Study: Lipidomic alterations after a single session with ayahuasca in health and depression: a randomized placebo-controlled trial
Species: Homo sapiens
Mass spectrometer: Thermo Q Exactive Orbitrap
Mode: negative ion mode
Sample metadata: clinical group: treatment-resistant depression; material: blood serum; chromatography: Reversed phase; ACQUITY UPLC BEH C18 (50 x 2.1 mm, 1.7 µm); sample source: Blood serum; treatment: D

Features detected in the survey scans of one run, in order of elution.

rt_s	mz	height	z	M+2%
487	145.0869	9.4e4	-	-
488	200.1737	1.8e5	-	-
488	273.1344	1.7e5	-	-
488	373.1864	1.5e5	-	-
488	345.1553	1.3e5	-	-
488	871.6892	1.2e5	-	-
488	217.1079	1.0e5	-	-
488	449.0987	9.6e4	-	-
488	474.8531	1.6e5	-	-
488	234.1579	1.6e5	-	-
488	113.0608	1.3e5	-	-
488	259.1552	1.3e5	-	-
488	306.0263	9.6e4	-	-
488	214.1895	9.2e4	-	-
489	661.5500	1.4e5	-	-
489	173.1181	9.7e4	-	-
489	778.5879	9.3e4	-	-
489	221.1820	8.9e4	-	-
490	141.0124	1.6e5	-	-
490	588.3068	1.4e5	-	-
490	440.2505	1.4e5	-	-
490	569.2226	1.3e5	-	-
490	817.5787	1.2e5	-	-
490	566.2699	1.1e5	-	-
490	312.2987	1.1e5	-	-
490	597.2177	2.9e5	-	-
490	216.9918	2.8e5	-	-
490	125.0970	1.7e5	-	-
490	259.1187	1.6e5	-	-
490	241.1445	1.5e5	-	-
490	329.1604	1.4e5	-	-
490	331.1763	1.3e5	-	-
490	160.9739	1.2e5	-	-
490	471.2619	1.1e5	-	-
490	117.0723	8.9e4	-	-
491	387.2030	1.8e5	-	-
491	209.0043	1.0e5	-	-
492	285.2074	1.6e5	-	-
492	568.2255	1.5e5	-	-
492	141.0531	1.5e5	-	-
